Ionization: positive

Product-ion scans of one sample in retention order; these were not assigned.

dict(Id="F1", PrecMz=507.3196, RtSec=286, ms2=[
    (137.0592, 11),
    (145.1026, 2),
    (151.0391, 6),
    (153.0564, 7),
    (162.0695, 2),
    (163.0760, 5),
    (165.0922, 2),
    (203.1069, 5),
    (221.1158, 3),
    (313.1066, 4),
    (338.2492, 2),
    (382.2505, 2),
    (383.2451, 100),
    (384.2504, 39),
    (385.2579, 5),
    (413.2259, 2),
    (507.3211, 20)
])

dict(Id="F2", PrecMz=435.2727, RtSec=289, ms2=[
    (84.0822, 5),
    (127.0399, 4),
    (159.1151, 4),
    (215.0893, 100),
    (217.1062, 18),
    (342.2859, 3),
    (397.2701, 13),
    (435.2747, 46)
])

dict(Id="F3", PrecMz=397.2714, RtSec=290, ms2=[
    (115.9593, 2),
    (296.2962, 100),
    (297.2975, 15),
    (379.3186, 3),
    (397.2725, 18)
])

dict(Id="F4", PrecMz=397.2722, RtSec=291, ms2=[
    (85.0278, 4),
    (85.1006, 2),
    (95.0872, 3),
    (115.9625, 4),
    (239.2353, 4),
    (296.2959, 100),
    (297.2990, 16),
    (397.2724, 21)
])

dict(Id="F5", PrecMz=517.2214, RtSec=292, ms2=[
    (86.0959, 8),
    (104.1086, 23),
    (142.9388, 100),
    (144.9443, 7),
    (146.9831, 15),
    (147.1163, 10),
    (215.1809, 5),
    (313.2735, 23),
    (397.2746, 8),
    (459.2475, 88),
    (460.2511, 22)
])

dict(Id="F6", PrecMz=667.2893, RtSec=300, ms2=[
    (135.0442, 48),
    (137.0591, 37),
    (138.0646, 8),
    (151.0381, 23),
    (151.0757, 100),
    (159.0807, 58),
    (165.0903, 8),
    (171.0815, 10),
    (172.0903, 8),
    (173.0952, 18),
    (185.0947, 9),
    (187.1127, 8),
    (191.1069, 19),
    (203.1076, 68),
    (204.1147, 10),
    (205.1223, 18),
    (217.1210, 20),
    (307.0933, 12),
    (309.1496, 12),
    (311.1285, 13),
    (326.1153, 52),
    (327.1191, 15),
    (328.1200, 8),
    (339.1219, 48),
    (340.1252, 9),
    (341.1785, 34),
    (622.0351, 35),
    (667.2887, 18)
])

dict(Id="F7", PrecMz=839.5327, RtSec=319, ms2=[
    (227.2015, 1),
    (257.2252, 1),
    (357.2839, 1),
    (359.2977, 1),
    (399.2806, 1),
    (415.2291, 1),
    (421.2679, 3),
    (460.2374, 1),
    (464.3159, 1),
    (766.5028, 1),
    (784.5085, 1),
    (802.5110, 1),
    (839.5334, 100)
])

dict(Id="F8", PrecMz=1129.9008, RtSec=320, ms2=[
    (149.1324, 4),
    (163.1488, 3),
    (169.1225, 3),
    (177.1642, 3),
    (195.1385, 2),
    (209.1541, 2),
    (223.1702, 2),
    (245.2272, 3),
    (249.1838, 3),
    (263.2025, 2),
    (323.2714, 4),
    (341.2846, 15),
    (342.2873, 3),
    (359.2948, 100),
    (360.2984, 24),
    (361.3014, 4)
])

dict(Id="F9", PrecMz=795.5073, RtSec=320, ms2=[
    (211.1467, 1),
    (227.2007, 1),
    (326.1740, 1),
    (358.2862, 1),
    (359.2924, 1),
    (397.2425, 2),
    (398.2446, 1),
    (415.2532, 10),
    (416.2563, 5),
    (417.2568, 1),
    (419.2445, 1),
    (421.2661, 2),
    (433.2634, 8),
    (434.2692, 6),
    (435.2798, 1),
    (437.2588, 1),
    (451.2745, 8),
    (452.2780, 7),
    (453.2715, 1),
    (455.2716, 1),
    (576.8824, 1),
    (755.5277, 1),
    (791.5461, 3),
    (792.5506, 8),
    (793.4854, 1),
    (793.5518, 3),
    (795.5070, 100)
])

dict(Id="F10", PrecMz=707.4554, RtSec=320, ms2=[
    (707.4546, 100)
])

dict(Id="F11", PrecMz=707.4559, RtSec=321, ms2=[
    (228.2041, 1),
    (524.1874, 1),
    (644.0087, 1),
    (705.2593, 1),
    (707.4551, 100)
])

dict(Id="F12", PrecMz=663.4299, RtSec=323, ms2=[
    (229.1558, 10),
    (277.2314, 3),
    (622.0331, 16),
    (663.4276, 100)
])
